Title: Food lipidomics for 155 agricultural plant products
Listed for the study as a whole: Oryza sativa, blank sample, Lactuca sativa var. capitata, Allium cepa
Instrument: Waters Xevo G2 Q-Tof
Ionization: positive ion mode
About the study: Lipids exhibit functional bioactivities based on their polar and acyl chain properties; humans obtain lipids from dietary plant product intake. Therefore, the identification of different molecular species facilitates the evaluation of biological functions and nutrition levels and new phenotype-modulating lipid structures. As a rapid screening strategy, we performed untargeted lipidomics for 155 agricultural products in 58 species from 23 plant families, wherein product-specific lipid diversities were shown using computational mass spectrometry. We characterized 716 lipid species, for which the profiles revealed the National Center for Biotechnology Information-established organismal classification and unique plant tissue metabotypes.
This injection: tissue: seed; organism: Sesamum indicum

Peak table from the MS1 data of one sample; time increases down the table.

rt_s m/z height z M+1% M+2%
442 903.782 7.6e2 - - -
442 961.864 5.6e2 - - -
442 960.868 5.1e2 - - -
443 956.826 1.1e3 - - -
443 814.693 8.6e2 1 39 -
443 862.772 7.8e2 - - -
443 739.657 4.0e2 - - -
444 907.794 8.6e2 1 77 -
444 867.781 8.0e2 - - -
444 902.802 7.2e2 - - -
444 195.124 5.9e2 - - -
444 940.735 3.8e2 - - -
446 932.822 1.2e3 - - -
446 893.709 9.1e2 - - -
446 877.751 5.4e2 - - -
446 166.959 5.3e2 - - -
446 517.308 4.9e2 - - -
446 130.050 4.2e2 - - -
447 928.799 1.6e3 - - -
447 936.713 1.6e3 - - -
447 399.335 1.3e3 - - -
447 600.559 1.1e3 - - -
447 903.756 8.5e2 - - -
447 921.747 6.4e2 - - -
447 960.801 6.0e2 - - -
448 935.716 1.2e3 - - -
448 450.361 7.0e2 - - -
448 958.789 6.0e2 - - -
448 428.368 5.3e2 - - -
448 915.650 4.6e2 - - -
448 1030.847 3.8e2 - - -
449 393.281 9.6e2 - - -
449 884.760 7.4e2 - - -
449 958.828 7.2e2 - - -
449 195.121 6.0e2 - - -
449 765.669 5.5e2 - - -
449 971.836 4.6e2 - - -
450 883.774 1.2e3 - - -
450 102.092 5.9e2 - - -
450 207.158 4.9e2 - - -
450 943.794 4.2e2 - - -
451 959.817 1.0e3 - - -
451 103.112 8.9e2 - - -
451 943.830 4.4e2 - - -
451 226.182 4.4e2 - - -
451 944.748 7.9e2 - - -
451 882.725 6.5e2 - - -
451 933.809 5.3e2 - - -
451 814.676 5.1e2 - - -
451 171.131 4.6e2 - - -
451 726.661 4.1e2 - - -
451 237.171 3.8e2 - - -
452 433.332 5.9e2 - - -
452 698.664 5.2e2 - - -
452 699.664 4.4e2 - - -
452 117.092 4.2e2 - - -
452 519.288 4.0e2 - - -
453 923.772 8.5e2 - - -
453 146.979 5.1e2 - - -
453 405.263 4.5e2 - - -
453 309.229 6.7e2 - - -
453 866.777 4.5e2 - - -
453 884.779 4.3e2 - - -
453 207.154 4.1e2 - - -
454 279.159 1.3e3 - - -
454 765.686 8.2e2 - - -
454 550.550 6.1e2 - - -
454 865.761 5.5e2 - - -
454 845.649 4.9e2 - - -
454 867.713 4.5e2 1 86 -
454 983.263 1.5e3 - - -
454 791.678 1.1e3 - - -
454 444.403 7.2e2 - - -
454 384.349 6.2e2 - - -
454 741.683 4.9e2 - - -
454 846.676 3.8e2 - - -
454 752.675 1.5e3 1 77 -
454 449.336 8.6e2 - - -
454 444.409 7.2e2 - - -
454 736.669 5.7e2 - - -
454 237.165 5.3e2 - - -
454 985.268 4.5e2 - - -
454 237.176 5.1e2 - - -
454 933.835 4.9e2 - - -
454 139.042 3.6e2 - - -
455 866.739 1.1e3 1 62 -
455 151.096 9.3e2 - - -
455 866.697 7.2e2 - - -
455 550.558 4.5e2 - - -
455 842.742 4.5e2 - - -
455 429.237 3.8e2 - - -
455 902.764 3.5e2 - - -
455 896.810 1.1e3 - - -
455 144.984 7.7e2 - - -
455 765.664 4.8e2 - - -
455 920.717 3.8e2 - - -
455 399.341 1.6e3 - - -
455 164.959 8.1e2 - - -
455 893.805 6.9e2 - - -
455 793.685 3.8e2 - - -
455 195.127 6.8e2 - - -
455 935.834 6.6e2 - - -
455 888.792 5.1e2 - - -
455 923.757 4.9e2 - - -
455 888.754 4.5e2 - - -
455 899.766 4.3e2 - - -
456 205.084 6.1e2 - - -
456 114.093 5.6e2 - - -
456 929.805 5.0e2 - - -
456 421.316 4.7e2 - - -
456 740.701 3.6e2 - - -
456 925.789 8.5e2 - - -
456 936.843 7.9e2 - - -
456 418.239 7.0e2 - - -
456 941.742 6.0e2 - - -
456 896.829 6.5e2 - - -
456 309.222 6.2e2 - - -
456 868.741 4.2e2 - - -
457 932.821 1.0e3 - - -
457 207.160 6.4e2 - - -
457 267.142 5.3e2 - - -
457 393.285 4.1e2 - - -
457 279.159 1.2e3 - - -
457 864.767 1.1e3 - - -
457 519.288 7.2e2 - - -
457 477.368 6.0e2 - - -
457 384.342 5.4e2 - - -
457 778.648 3.5e2 - - -
457 865.783 7.5e2 - - -
457 879.755 6.6e2 - - -
457 943.809 5.9e2 - - -
457 725.666 4.5e2 - - -
457 166.961 3.8e2 - - -
458 905.785 5.1e2 - - -
458 987.835 4.6e2 - - -
458 724.665 4.0e2 - - -
458 932.807 1.5e3 - - -
458 961.846 1.0e3 1 55 -
458 897.740 5.9e2 - - -
458 428.391 4.2e2 - - -
459 171.152 1.5e3 - - -
459 922.304 1.0e3 1 45 -
459 193.143 8.7e2 - - -
459 926.770 7.3e2 - - -
459 987.885 6.7e2 - - -
459 428.380 6.1e2 - - -
459 338.336 5.5e2 - - -
459 960.855 4.1e2 - - -
460 933.749 5.5e2 - - -
461 973.866 1.6e3 - - -
461 906.807 8.3e2 - - -
461 904.797 7.5e2 - - -
461 207.159 6.5e2 - - -
461 199.175 5.4e2 - - -
461 139.048 4.0e2 - - -
461 244.194 3.5e2 - - -
461 226.181 3.5e2 - - -
462 930.816 8.7e2 - - -
462 905.803 7.9e2 - - -
462 418.247 4.4e2 - - -
462 933.839 4.0e2 - - -
462 167.030 3.8e2 - - -
462 929.796 3.6e2 - - -
463 371.317 1.1e3 - - -
463 778.701 1.1e3 - - -
463 937.727 8.4e2 - - -
463 114.091 8.1e2 - - -
463 923.744 5.7e2 - - -
463 237.164 5.3e2 - - -
463 856.717 3.6e2 - - -
464 896.729 1.3e3 - - -
464 938.718 5.6e2 1 60 -
464 198.161 3.8e2 - - -
464 791.717 3.6e2 - - -
465 237.171 5.7e2 - - -
465 393.293 4.7e2 - - -
465 959.835 1.3e3 - - -
465 741.663 6.2e2 - - -
465 905.756 5.3e2 - - -
465 444.417 4.2e2 - - -
466 905.775 8.3e2 - - -
466 880.744 6.4e2 - - -
466 779.695 5.4e2 - - -
466 485.430 4.6e2 - - -
466 922.753 1.6e3 - - -
466 946.760 1.3e3 - - -
466 942.813 9.2e2 - - -
467 167.034 7.7e2 - - -
467 477.362 6.1e2 - - -
467 449.350 5.0e2 - - -
467 125.932 3.8e2 - - -
467 895.818 3.8e2 - - -
467 899.790 3.7e2 - - -
468 958.793 1.0e3 - - -
468 102.091 6.2e2 - - -
468 167.038 6.1e2 - - -
468 857.720 5.3e2 - - -
468 900.750 3.7e2 - - -
469 166.956 4.3e2 - - -
469 740.659 4.3e2 - - -
